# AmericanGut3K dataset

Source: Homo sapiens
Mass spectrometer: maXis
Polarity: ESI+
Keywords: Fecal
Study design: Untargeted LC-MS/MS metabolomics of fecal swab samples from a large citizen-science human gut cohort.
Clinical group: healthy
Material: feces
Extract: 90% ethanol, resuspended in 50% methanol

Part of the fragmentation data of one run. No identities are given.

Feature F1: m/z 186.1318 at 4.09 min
- ABUNDANT, 25-100%: 127.093, 145.105, 163.115
- LESS ABUNDANT, 5-25%: 75.026, 95.018, 99.063, 99.097, 146.111, 164.114, 174.080, 178.998, 181.124, 183.126, 186.133

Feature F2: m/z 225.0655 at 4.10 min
- ABUNDANT, 25-100%: 179.060, 207.057, 225.068
- LESS ABUNDANT, 5-25%: 97.995, 98.978, 109.061, 127.031, 158.054, 159.968, 194.091, 204.090, 208.058
- LOW ABUNDANCE, 0-5%: 184.884, 198.071

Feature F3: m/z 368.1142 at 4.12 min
- ABUNDANT, 25-100%: 368.112
- LESS ABUNDANT, 5-25%: 122.056, 296.133, 310.070, 324.081, 325.081, 336.093, 340.063, 350.209, 352.066, 353.097, 354.080, 357.230, 366.238

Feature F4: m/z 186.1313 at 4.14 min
- ABUNDANT, 25-100%: 127.094, 145.104, 163.114
- LESS ABUNDANT, 5-25%: 75.027, 77.006, 89.040, 93.036, 123.116, 155.972, 159.007, 177.019, 181.127, 182.127
- LOW ABUNDANCE, 0-5%: 169.971

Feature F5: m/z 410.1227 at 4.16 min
- ABUNDANT, 25-100%: 85.065, 177.052, 223.059, 247.088, 249.079, 290.127, 300.919, 309.228, 339.111, 347.079, 362.090, 408.195, 408.235, 408.281

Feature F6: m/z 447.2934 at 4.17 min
- ABUNDANT, 25-100%: 447.297
- LESS ABUNDANT, 5-25%: 251.084, 428.319, 445.283
- LOW ABUNDANCE, 0-5%: 136.068, 180.948, 208.137, 223.176, 227.072, 320.073, 351.165, 366.261, 424.232, 427.184

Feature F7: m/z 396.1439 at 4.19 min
- ABUNDANT, 25-100%: 338.067, 352.081, 353.085, 367.106, 368.113, 396.146
- LESS ABUNDANT, 5-25%: 201.832, 309.097, 310.074, 324.090, 334.068, 339.069, 369.124, 392.112

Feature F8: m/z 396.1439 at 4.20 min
- ABUNDANT, 25-100%: 367.106, 396.144
- LESS ABUNDANT, 5-25%: 174.053, 278.081, 324.089, 338.065, 338.100, 339.074, 350.101, 352.081, 353.085, 354.101, 368.115
- LOW ABUNDANCE, 0-5%: 310.072

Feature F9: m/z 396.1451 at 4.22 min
- ABUNDANT, 25-100%: 367.105, 396.146
- LESS ABUNDANT, 5-25%: 338.065, 352.084, 353.088, 368.111, 369.121
- LOW ABUNDANCE, 0-5%: 264.070, 306.084, 308.054, 310.068, 324.093, 336.047, 336.083

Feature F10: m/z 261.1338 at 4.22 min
- ABUNDANT, 25-100%: 261.133
- LESS ABUNDANT, 5-25%: 81.071, 139.042, 178.956, 201.152, 211.032, 214.229, 219.078, 219.180, 244.084
- LOW ABUNDANCE, 0-5%: 176.893

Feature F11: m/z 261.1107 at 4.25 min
- ABUNDANT, 25-100%: 261.112
- LOW ABUNDANCE, 0-5%: 140.996, 179.924, 193.015, 195.138, 207.045, 214.169, 214.214, 215.216, 220.105, 221.109, 231.029, 259.019, 259.120

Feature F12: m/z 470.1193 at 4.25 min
- ABUNDANT, 25-100%: 278.085, 470.123
- LESS ABUNDANT, 5-25%: 133.100, 134.100, 188.023, 249.099, 285.945, 306.079, 321.101, 334.066, 336.125, 383.376, 408.283, 425.030

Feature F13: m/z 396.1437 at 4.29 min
- ABUNDANT, 25-100%: 352.080, 353.089, 367.108, 396.142
- LESS ABUNDANT, 5-25%: 265.076, 278.081, 293.077, 306.078, 338.067, 338.104, 354.092, 366.098, 368.114, 369.109

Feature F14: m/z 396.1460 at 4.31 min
- ABUNDANT, 25-100%: 352.083, 367.104, 368.109, 396.146
- LESS ABUNDANT, 5-25%: 309.062, 310.073, 322.069, 323.081, 338.064, 338.101, 350.099, 353.090, 354.092, 366.097

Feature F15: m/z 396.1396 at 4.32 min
- ABUNDANT, 25-100%: 352.082, 367.104, 396.146
- LESS ABUNDANT, 5-25%: 306.075, 310.071, 324.088, 338.067, 338.104, 339.074, 350.112, 353.086, 354.092, 366.097, 368.115

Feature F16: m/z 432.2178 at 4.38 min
- ABUNDANT, 25-100%: 235.132, 295.154
- LESS ABUNDANT, 5-25%: 123.107, 127.090, 172.944, 175.115, 176.110, 207.123, 289.189, 296.161, 360.009, 405.213, 421.404, 430.193

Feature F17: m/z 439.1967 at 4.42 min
- ABUNDANT, 25-100%: 439.196
- LESS ABUNDANT, 5-25%: 139.007, 175.107, 177.115, 207.148, 220.197, 319.156, 330.775, 357.194, 378.154, 379.192, 421.260, 433.800, 437.179

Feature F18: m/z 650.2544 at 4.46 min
- ABUNDANT, 25-100%: 321.100, 336.124, 337.124, 650.255
- LESS ABUNDANT, 5-25%: 205.020, 275.105, 279.083, 292.096, 304.104, 320.092, 322.101, 336.171, 413.182, 613.292

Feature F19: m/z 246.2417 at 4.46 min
- ABUNDANT, 25-100%: 246.245
- LESS ABUNDANT, 5-25%: 124.089, 130.075, 203.977, 207.103, 221.913, 223.036, 228.234, 240.013, 244.167
- LOW ABUNDANCE, 0-5%: 107.085

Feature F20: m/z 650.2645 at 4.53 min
- ABUNDANT, 25-100%: 336.123
- LESS ABUNDANT, 5-25%: 278.077, 292.091, 320.095, 321.096, 334.098, 337.128, 391.121, 407.242, 600.972, 650.259
- LOW ABUNDANCE, 0-5%: 406.185, 420.215, 447.110

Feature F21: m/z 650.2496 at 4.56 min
- ABUNDANT, 25-100%: 336.122
- LESS ABUNDANT, 5-25%: 145.101, 292.098, 320.087, 321.096, 337.130, 338.120, 650.256
- LOW ABUNDANCE, 0-5%: 139.015, 199.130, 275.094, 306.078, 335.786, 648.685

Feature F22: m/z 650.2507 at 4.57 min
- ABUNDANT, 25-100%: 336.122, 337.130
- LESS ABUNDANT, 5-25%: 278.085, 306.079, 321.104, 336.053, 650.247
- LOW ABUNDANCE, 0-5%: 199.055, 276.104, 304.098, 320.093, 336.385, 348.103, 615.289

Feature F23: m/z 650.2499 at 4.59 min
- ABUNDANT, 25-100%: 336.121, 337.127
- LESS ABUNDANT, 5-25%: 165.103, 199.103, 249.098, 320.086, 321.096, 322.109, 335.988, 338.141, 373.132, 500.841
- LOW ABUNDANCE, 0-5%: 484.182, 555.648

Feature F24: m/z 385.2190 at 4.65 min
- ABUNDANT, 25-100%: 193.049
- LESS ABUNDANT, 5-25%: 136.046, 137.096, 144.921, 147.119, 194.053, 196.140, 197.116, 240.052, 246.882, 263.161, 383.217, 383.253, 385.222

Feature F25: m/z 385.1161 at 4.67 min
- ABUNDANT, 25-100%: 193.051
- LESS ABUNDANT, 5-25%: 120.010, 122.035, 139.041, 194.013, 194.053, 203.990, 283.274, 301.008, 313.036, 323.191, 347.251, 383.209, 383.277

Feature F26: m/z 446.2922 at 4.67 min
- ABUNDANT, 25-100%: 446.293
- LESS ABUNDANT, 5-25%: 84.080, 94.035, 164.069, 187.125, 213.180, 277.194, 317.228, 325.254, 326.257, 335.244, 364.253, 371.254, 391.271

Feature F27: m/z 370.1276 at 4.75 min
- ABUNDANT, 25-100%: 312.087, 327.107, 342.135, 370.131
- LESS ABUNDANT, 5-25%: 248.072, 279.088, 292.095, 293.103, 294.077, 309.099, 310.106, 337.093, 342.089, 343.139

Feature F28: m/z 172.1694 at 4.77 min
- ABUNDANT, 25-100%: 172.171
- LESS ABUNDANT, 5-25%: 90.902, 130.055, 150.011, 160.987
- LOW ABUNDANCE, 0-5%: 153.113, 153.958

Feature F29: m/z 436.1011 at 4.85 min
- ABUNDANT, 25-100%: 436.101
- LESS ABUNDANT, 5-25%: 110.951, 130.087, 137.059, 158.090, 173.140, 240.964, 321.217, 338.034, 339.202, 366.846, 375.267, 421.069, 432.028

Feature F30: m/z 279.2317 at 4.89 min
- ABUNDANT, 25-100%: 279.234
- LESS ABUNDANT, 5-25%: 81.069, 93.055, 95.087, 113.090, 121.103, 123.110, 147.119, 151.112, 151.147, 179.080, 189.051, 250.169, 251.238

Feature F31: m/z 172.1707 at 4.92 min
- ABUNDANT, 25-100%: 172.171
- LESS ABUNDANT, 5-25%: 82.078, 90.018, 95.046, 112.992, 130.061, 131.022, 150.015
- LOW ABUNDANCE, 0-5%: 125.986, 149.937

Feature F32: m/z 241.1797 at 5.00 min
- ABUNDANT, 25-100%: 241.182
- LESS ABUNDANT, 5-25%: 78.941, 94.075, 97.102, 119.086, 123.120, 141.130, 155.985, 159.966, 175.006, 177.168, 181.157, 211.955, 223.167

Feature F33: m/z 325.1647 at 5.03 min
- ABUNDANT, 25-100%: 325.161
- LESS ABUNDANT, 5-25%: 81.071, 98.986, 133.087, 143.979, 169.106, 203.140, 205.155, 250.999, 265.138, 271.978, 275.190, 281.046, 323.171

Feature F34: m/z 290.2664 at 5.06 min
- ABUNDANT, 25-100%: 290.268
- LESS ABUNDANT, 5-25%: 75.065, 86.097, 118.088, 133.097, 135.045, 162.062, 209.115, 224.139, 238.122, 242.249, 243.258, 271.145, 288.157

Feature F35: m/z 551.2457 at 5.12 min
- ABUNDANT, 25-100%: 551.252
- LESS ABUNDANT, 5-25%: 107.090, 145.100, 155.097, 162.048, 305.156, 311.144, 371.183, 431.203, 433.220, 448.177, 471.247, 491.230, 493.235

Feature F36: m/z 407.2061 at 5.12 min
- ABUNDANT, 25-100%: 407.203
- LESS ABUNDANT, 5-25%: 82.073, 105.045, 122.032, 147.029, 155.102, 187.142, 205.160, 242.249, 287.166, 349.177, 367.704, 384.147, 389.261

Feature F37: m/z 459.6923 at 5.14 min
- ABUNDANT, 25-100%: 336.124, 337.124, 391.148
- LESS ABUNDANT, 5-25%: 159.118, 297.120, 306.071, 320.088, 321.097, 373.141, 392.170, 409.155, 414.160, 415.169, 459.691

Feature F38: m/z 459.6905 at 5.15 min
- ABUNDANT, 25-100%: 297.121, 336.124, 337.122
- LESS ABUNDANT, 5-25%: 278.082, 292.094, 304.096, 320.084, 321.104, 322.111, 355.134, 356.140, 373.136, 391.151, 414.154

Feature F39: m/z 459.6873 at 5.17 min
- ABUNDANT, 25-100%: 297.122, 320.091, 336.124, 337.119, 391.143
- LESS ABUNDANT, 5-25%: 195.094, 210.120, 220.077, 278.087, 321.099, 334.105, 355.124, 414.157, 432.178

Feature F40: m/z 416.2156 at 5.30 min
- ABUNDANT, 25-100%: 119.086
- LESS ABUNDANT, 5-25%: 120.089, 135.080
- LOW ABUNDANCE, 0-5%: 81.033, 91.052, 129.053, 133.063, 136.087, 147.065, 151.076, 221.158, 281.136, 412.189, 416.219

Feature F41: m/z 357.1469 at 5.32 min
- ABUNDANT, 25-100%: 357.151
- LESS ABUNDANT, 5-25%: 93.070, 131.089, 168.040, 173.136, 187.100, 261.230, 297.179, 329.140, 332.200, 333.194, 355.132, 355.260
- LOW ABUNDANCE, 0-5%: 244.153

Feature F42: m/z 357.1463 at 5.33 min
- ABUNDANT, 25-100%: 357.151
- LESS ABUNDANT, 5-25%: 172.013, 227.196, 235.243, 239.130, 243.080, 256.161, 269.181, 293.184, 314.196, 339.232, 341.152, 341.255, 353.172

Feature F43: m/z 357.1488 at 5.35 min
- ABUNDANT, 25-100%: 357.147
- LESS ABUNDANT, 5-25%: 116.072, 127.110, 355.247
- LOW ABUNDANCE, 0-5%: 133.034, 173.126, 187.056, 213.161, 223.084, 269.192, 314.191, 315.193, 331.195, 340.232

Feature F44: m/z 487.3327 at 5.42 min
- ABUNDANT, 25-100%: 487.328
- LESS ABUNDANT, 5-25%: 93.069, 159.113, 161.096, 165.100, 175.154, 187.148, 190.179, 215.141, 293.216, 353.255, 426.144, 437.196, 485.329

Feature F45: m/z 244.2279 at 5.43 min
- ABUNDANT, 25-100%: 227.203, 244.229
- LESS ABUNDANT, 5-25%: 82.944, 85.086, 95.087, 107.086, 183.156, 183.172, 193.126, 202.214, 224.123, 226.218, 229.210
- LOW ABUNDANCE, 0-5%: 157.006

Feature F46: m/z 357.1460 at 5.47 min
- ABUNDANT, 25-100%: 357.146
- LESS ABUNDANT, 5-25%: 81.071, 109.104, 147.118, 177.128, 177.158, 201.162, 309.005, 314.200, 315.203, 331.191, 337.221, 355.230
- LOW ABUNDANCE, 0-5%: 161.044

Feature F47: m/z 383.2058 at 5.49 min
- ABUNDANT, 25-100%: 383.204
- LESS ABUNDANT, 5-25%: 83.009, 96.054, 97.103, 102.022, 108.086, 185.112, 219.174, 220.280, 321.167, 323.178, 365.220, 381.178, 381.235

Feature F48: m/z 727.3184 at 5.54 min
- ABUNDANT, 25-100%: 225.165, 725.336, 727.318
- LESS ABUNDANT, 5-25%: 157.100, 169.104, 171.120, 283.205, 605.279, 605.311, 665.308, 666.326, 667.302, 668.297, 722.339

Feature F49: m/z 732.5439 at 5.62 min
- ABUNDANT, 25-100%: 117.094, 131.070, 270.926, 320.174, 362.234, 387.145, 401.163, 409.312, 420.172, 479.276, 650.275, 709.358, 716.547, 732.553

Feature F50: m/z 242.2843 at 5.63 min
- ABUNDANT, 25-100%: 242.287
- LESS ABUNDANT, 5-25%: 79.054, 81.070, 85.096, 181.163, 195.172, 202.187, 207.176, 214.131, 225.191

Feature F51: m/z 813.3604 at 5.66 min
- ABUNDANT, 25-100%: 753.330, 813.353
- LESS ABUNDANT, 5-25%: 135.079, 147.116, 167.083, 251.185, 311.200, 312.212, 371.223, 453.224, 511.274, 693.301, 754.328, 811.378

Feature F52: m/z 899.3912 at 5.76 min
- ABUNDANT, 25-100%: 899.394
- LESS ABUNDANT, 5-25%: 200.187, 278.115, 337.216, 372.166, 389.159, 599.278, 637.312, 719.328, 777.375, 839.298, 895.378, 896.453, 897.395

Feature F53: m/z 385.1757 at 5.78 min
- ABUNDANT, 25-100%: 115.086, 385.178
- LESS ABUNDANT, 5-25%: 116.073, 116.088, 182.109, 189.167, 213.056, 267.192, 283.171, 289.059, 289.194, 310.233, 383.205, 383.238

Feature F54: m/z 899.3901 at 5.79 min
- ABUNDANT, 25-100%: 897.412, 899.398
- LESS ABUNDANT, 5-25%: 169.105, 197.131, 277.196, 283.115, 337.213, 371.183, 398.245, 595.347, 719.335, 825.567, 837.384, 839.352

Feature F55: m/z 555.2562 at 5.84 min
- ABUNDANT, 25-100%: 79.044, 89.060, 169.095, 247.170, 259.241, 324.084, 379.164, 408.814, 474.336, 490.053, 495.256, 507.306, 553.285, 553.339

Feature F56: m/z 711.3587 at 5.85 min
- ABUNDANT, 25-100%: 371.165, 385.178
- LESS ABUNDANT, 5-25%: 181.092, 231.123, 299.256, 341.902, 386.193, 529.326, 580.503, 707.358, 708.424, 708.476, 709.342, 709.483

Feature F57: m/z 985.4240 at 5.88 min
- ABUNDANT, 25-100%: 985.431
- LESS ABUNDANT, 5-25%: 133.098, 179.091, 193.099, 225.167, 371.171, 401.162, 454.197, 623.317, 805.369, 925.383, 925.426, 926.447, 983.459

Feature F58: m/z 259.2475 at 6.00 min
- ABUNDANT, 25-100%: 230.249, 240.234, 259.245
- LESS ABUNDANT, 5-25%: 183.187, 212.239, 213.238, 216.122, 231.251, 241.237
- LOW ABUNDANCE, 0-5%: 90.054, 192.961, 214.215, 215.117, 230.183

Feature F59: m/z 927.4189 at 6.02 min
- ABUNDANT, 25-100%: 925.435, 925.509, 927.420
- LESS ABUNDANT, 5-25%: 119.086, 182.101, 365.250, 567.287, 627.298, 687.340, 825.553, 866.408, 867.384, 867.423, 923.421

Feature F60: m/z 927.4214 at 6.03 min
- ABUNDANT, 25-100%: 925.435, 927.417
- LESS ABUNDANT, 5-25%: 237.135, 481.345, 533.260, 626.338, 627.309, 757.446, 826.600, 865.393, 866.425, 867.352, 867.409, 923.440

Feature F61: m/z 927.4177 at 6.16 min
- ABUNDANT, 25-100%: 927.414
- LESS ABUNDANT, 5-25%: 163.113, 365.248, 567.291, 627.333, 687.343, 807.377, 808.392, 867.400, 868.396, 923.420, 925.444, 925.479
- LOW ABUNDANCE, 0-5%: 507.256

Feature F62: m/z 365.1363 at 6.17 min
- ABUNDANT, 25-100%: 365.134
- LESS ABUNDANT, 5-25%: 85.905, 106.078, 163.146, 195.135, 226.954, 241.107, 245.192, 255.131, 281.099, 309.225, 320.234, 363.152

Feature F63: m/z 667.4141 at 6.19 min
- ABUNDANT, 25-100%: 89.059, 133.085, 177.111, 665.427, 665.760, 667.414
- LESS ABUNDANT, 5-25%: 121.064, 166.089, 188.105, 232.136, 247.206, 291.235, 377.242, 660.078

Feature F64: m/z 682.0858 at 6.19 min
- ABUNDANT, 25-100%: 89.058, 133.086, 177.109, 221.141, 680.096, 680.436, 682.085
- LESS ABUNDANT, 5-25%: 117.090, 144.077, 147.085, 199.127, 254.143, 407.205, 451.227

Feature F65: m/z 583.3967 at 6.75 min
- ABUNDANT, 25-100%: 581.330
- LESS ABUNDANT, 5-25%: 89.057, 401.266, 461.289, 462.291, 521.310, 522.300, 580.364
- LOW ABUNDANCE, 0-5%: 121.065, 178.121, 322.193, 483.787, 574.876, 581.274

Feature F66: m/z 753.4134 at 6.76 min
- ABUNDANT, 25-100%: 751.426, 753.403
- LESS ABUNDANT, 5-25%: 99.081, 453.296, 569.351, 573.346, 691.404, 693.378, 751.519
- LOW ABUNDANCE, 0-5%: 574.352, 633.357, 694.378, 749.410, 750.415

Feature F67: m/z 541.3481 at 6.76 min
- ABUNDANT, 25-100%: 89.060, 541.348
- LESS ABUNDANT, 5-25%: 102.067, 133.081, 177.112, 221.142, 254.146, 323.239, 530.355, 530.866, 538.869, 539.370
- LOW ABUNDANCE, 0-5%: 166.092, 219.121

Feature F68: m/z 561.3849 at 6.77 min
- ABUNDANT, 25-100%: 85.104, 89.060, 95.083, 124.082, 133.087, 177.110, 183.209, 199.091, 259.236, 379.287, 552.383, 553.365, 559.384, 561.383

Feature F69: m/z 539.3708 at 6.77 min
- ABUNDANT, 25-100%: 89.060, 133.088, 177.112, 199.122, 301.214, 439.249, 530.358, 539.370
- LESS ABUNDANT, 5-25%: 189.106, 210.127, 271.261, 364.192, 391.269, 508.344

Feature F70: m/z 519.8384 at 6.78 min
- ABUNDANT, 25-100%: 519.838
- LESS ABUNDANT, 5-25%: 89.059, 113.137, 124.082, 133.087, 177.110, 210.113, 265.167, 276.155, 377.213, 417.242, 508.339, 508.845, 517.354

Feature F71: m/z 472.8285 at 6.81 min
- ABUNDANT, 25-100%: 81.068, 85.104, 89.059, 133.085, 166.091, 177.113, 188.103, 210.118, 221.140, 232.129, 373.212, 373.716, 464.321, 464.817

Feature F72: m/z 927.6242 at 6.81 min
- ABUNDANT, 25-100%: 925.478, 927.623
- LESS ABUNDANT, 5-25%: 685.394, 865.464, 923.498, 923.673, 924.494
- LOW ABUNDANCE, 0-5%: 229.195, 625.373, 684.406, 745.413, 805.389, 866.470, 924.666

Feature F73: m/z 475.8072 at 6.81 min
- ABUNDANT, 25-100%: 89.060, 475.807
- LESS ABUNDANT, 5-25%: 133.086, 144.077, 155.098, 166.092, 177.112, 221.141, 232.128, 254.145, 363.182, 373.213, 464.320, 464.822

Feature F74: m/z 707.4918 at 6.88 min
- ABUNDANT, 25-100%: 707.493
- LOW ABUNDANCE, 0-5%: 704.544

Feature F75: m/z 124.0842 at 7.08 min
- ABUNDANT, 25-100%: 124.088
- LESS ABUNDANT, 5-25%: 123.091, 124.037

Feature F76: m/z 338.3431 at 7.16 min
- ABUNDANT, 25-100%: 321.311, 338.344
- LESS ABUNDANT, 5-25%: 95.083, 111.118, 121.102, 191.176, 226.224, 292.088, 303.304, 307.085, 308.095, 319.260, 336.050, 336.219

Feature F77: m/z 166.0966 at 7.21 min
- ABUNDANT, 25-100%: 124.088, 166.099
- LESS ABUNDANT, 5-25%: 81.067, 84.038, 95.083, 125.088
- LOW ABUNDANCE, 0-5%: 82.071

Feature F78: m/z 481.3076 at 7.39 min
- ABUNDANT, 25-100%: 481.308
- LESS ABUNDANT, 5-25%: 89.058, 283.266
- LOW ABUNDANCE, 0-5%: 85.101, 133.084, 210.121, 239.243, 265.158, 283.183, 284.271, 285.272, 399.239, 429.299, 449.247

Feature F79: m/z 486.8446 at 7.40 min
- ABUNDANT, 25-100%: 89.060, 133.087, 166.090, 177.112, 221.139, 232.132, 329.186, 373.218, 373.714, 478.335, 478.837
- LESS ABUNDANT, 5-25%: 144.075, 377.213, 486.843

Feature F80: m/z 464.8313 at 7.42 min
- ABUNDANT, 25-100%: 85.102, 89.058, 133.087, 166.092, 210.116, 351.204
- LESS ABUNDANT, 5-25%: 142.095, 144.076, 188.102, 276.145, 329.231, 351.704, 454.336, 456.319

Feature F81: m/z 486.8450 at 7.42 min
- ABUNDANT, 25-100%: 89.057, 104.881, 133.087, 166.091, 177.110, 188.102, 210.120, 211.241, 337.241, 373.192, 373.217, 478.333, 478.839, 479.329

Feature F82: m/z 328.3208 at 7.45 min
- ABUNDANT, 25-100%: 328.323
- LESS ABUNDANT, 5-25%: 85.102, 95.085, 123.117, 125.119, 149.132, 159.117, 253.005, 266.102, 286.305, 310.305
- LOW ABUNDANCE, 0-5%: 166.871, 207.126, 280.906

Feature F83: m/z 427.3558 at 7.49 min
- ABUNDANT, 25-100%: 117.080, 120.095, 145.099, 159.118, 165.062, 165.089, 166.095, 187.158, 202.168, 205.125, 410.333, 425.276
- LESS ABUNDANT, 5-25%: 83.086, 125.099

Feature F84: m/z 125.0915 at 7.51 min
- ABUNDANT, 25-100%: 84.044, 106.689

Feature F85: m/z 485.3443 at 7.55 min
- ABUNDANT, 25-100%: 485.343
- LESS ABUNDANT, 5-25%: 131.094, 200.022, 279.818, 352.266, 390.857, 427.335, 450.076, 465.376
- LOW ABUNDANCE, 0-5%: 176.108, 213.900, 455.392, 467.333, 483.362

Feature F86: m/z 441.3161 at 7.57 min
- ABUNDANT, 25-100%: 441.322
- LESS ABUNDANT, 5-25%: 101.001, 123.115, 150.140, 219.183, 336.329
- LOW ABUNDANCE, 0-5%: 125.032, 194.199, 203.160, 205.192, 211.165, 395.362, 399.954, 407.366

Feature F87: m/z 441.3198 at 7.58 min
- ABUNDANT, 25-100%: 441.317
- LOW ABUNDANCE, 0-5%: 122.102, 163.150, 203.188, 209.130, 214.026, 231.103, 261.261, 276.036, 283.233, 289.292, 339.264, 417.165, 438.265

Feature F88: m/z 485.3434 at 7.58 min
- ABUNDANT, 25-100%: 485.348
- LOW ABUNDANCE, 0-5%: 86.105, 89.055, 124.085, 126.066, 169.157, 177.116, 190.946, 237.105, 261.073, 303.309, 313.272, 377.193, 427.346

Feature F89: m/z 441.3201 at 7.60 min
- ABUNDANT, 25-100%: 441.320
- LESS ABUNDANT, 5-25%: 85.031, 110.102, 126.853, 425.288, 439.297
- LOW ABUNDANCE, 0-5%: 105.074, 165.079, 195.174, 204.150, 234.121, 297.281, 403.952, 438.284

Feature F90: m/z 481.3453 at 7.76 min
- ABUNDANT, 25-100%: 481.351
- LESS ABUNDANT, 5-25%: 140.154, 239.161, 435.360, 479.350
- LOW ABUNDANCE, 0-5%: 126.015, 179.144, 281.053, 297.268, 298.086, 322.246, 337.176, 364.676, 479.294

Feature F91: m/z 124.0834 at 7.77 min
- ABUNDANT, 25-100%: 124.087
- LOW ABUNDANCE, 0-5%: 76.254
